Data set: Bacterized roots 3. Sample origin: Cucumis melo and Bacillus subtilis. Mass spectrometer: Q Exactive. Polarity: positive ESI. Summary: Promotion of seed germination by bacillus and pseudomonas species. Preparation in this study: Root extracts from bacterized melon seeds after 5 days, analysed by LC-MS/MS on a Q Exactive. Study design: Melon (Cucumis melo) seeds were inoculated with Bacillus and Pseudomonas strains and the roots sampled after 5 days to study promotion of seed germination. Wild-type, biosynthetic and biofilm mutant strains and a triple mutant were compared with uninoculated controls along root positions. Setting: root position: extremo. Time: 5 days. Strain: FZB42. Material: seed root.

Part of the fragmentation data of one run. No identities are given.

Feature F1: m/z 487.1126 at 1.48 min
Product m/z,I(rel)
107.0492,100
219.0178,62
277.0228,58
383.0651,57
295.0334,51
237.0284,34
193.0020,28
170.9968,11
201.0064,11
174.9913,11

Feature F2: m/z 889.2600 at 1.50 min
Product m/z,I(rel)
383.0649,100
277.0229,42
295.0332,36
219.0178,29
107.0491,27
441.1078,16
237.0274,15
193.0024,13
459.0821,11
487.1107,8

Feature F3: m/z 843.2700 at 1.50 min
Product m/z,I(rel)
383.0646,100
277.0226,43
107.0492,28
295.0335,27
459.0815,26
219.0180,21
237.0281,20
193.0016,14
201.0060,7
174.9915,6

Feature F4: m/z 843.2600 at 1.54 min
Product m/z,I(rel)
383.0652,100
277.0230,50
295.0335,48
107.0491,34
219.0176,29
459.0820,22
237.0282,15
193.0020,14
201.0076,5
239.0220,5

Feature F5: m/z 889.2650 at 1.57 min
Product m/z,I(rel)
383.0651,100
277.0229,50
295.0335,40
219.0176,28
107.0492,25
441.1075,14
237.0284,14
459.0817,12
193.0019,12
487.1110,9

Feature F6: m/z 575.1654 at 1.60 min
Product m/z,I(rel)
383.0655,100
277.0226,70
107.0492,64
295.0337,61
208.9980,43
219.0177,40
237.0273,27
441.1064,14
193.0015,14
190.9862,13

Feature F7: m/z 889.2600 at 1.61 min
Product m/z,I(rel)
383.0651,100
295.0335,38
277.0231,36
219.0178,28
107.0490,19
193.0011,15
441.1099,13
237.0283,13
459.0789,9
174.9914,7

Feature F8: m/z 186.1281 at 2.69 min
Product m/z,I(rel)
186.1277,100
84.9599,29
163.0027,10
116.9969,4
135.0076,3
102.9702,3
85.9632,3
143.9978,3
108.0541,2
98.9868,2

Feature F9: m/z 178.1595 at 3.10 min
Product m/z,I(rel)
178.1588,100
119.0490,68
88.0216,30
91.0542,28
172.9523,24

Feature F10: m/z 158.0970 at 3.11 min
Product m/z,I(rel)
158.0966,100
125.0027,21
106.9919,11
97.0077,11
129.9785,1
128.8961,1
78.9972,1

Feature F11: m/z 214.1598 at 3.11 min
Product m/z,I(rel)
214.1598,100
141.0003,34
158.0271,23
178.1232,5
159.1532,4
191.9091,4
130.9385,4
125.1212,4

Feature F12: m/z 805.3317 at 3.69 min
Product m/z,I(rel)
219.0183,100
237.0280,90
717.3162,63
759.3256,58
745.3175,51
341.0903,28
699.3008,28
215.0592,25
415.1774,23
213.0443,21

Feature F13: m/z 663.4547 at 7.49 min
Product m/z,I(rel)
495.2665,100
439.2033,76
383.1418,62
551.3263,53
327.0787,34
607.3900,24
463.0884,4
153.0079,4
223.1582,4
130.8557,4

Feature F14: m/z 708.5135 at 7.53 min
Product m/z,I(rel)
495.2660,100
439.2034,59
607.3912,57
551.3287,50
663.4544,41
383.1411,33
327.0782,12
596.4752,6
134.9816,5

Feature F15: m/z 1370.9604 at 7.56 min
Product m/z,I(rel)
495.2660,100
496.2679,57
439.2048,51
551.3284,39
607.3884,31
664.4607,30
552.3329,27
663.4533,25
440.2076,23
383.1417,21

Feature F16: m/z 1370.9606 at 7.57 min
Product m/z,I(rel)
495.2655,100
663.4551,82
607.3922,60
551.3301,55
439.2048,49
383.1418,26
573.4894,11
574.4923,9
495.3376,4
95.0854,4

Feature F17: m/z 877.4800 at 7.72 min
Product m/z,I(rel)
286.9902,100
600.5076,22
877.4778,17
268.9787,5
81.0701,5
95.0857,4
93.0703,4
283.0183,4
91.9081,3
86.0968,3
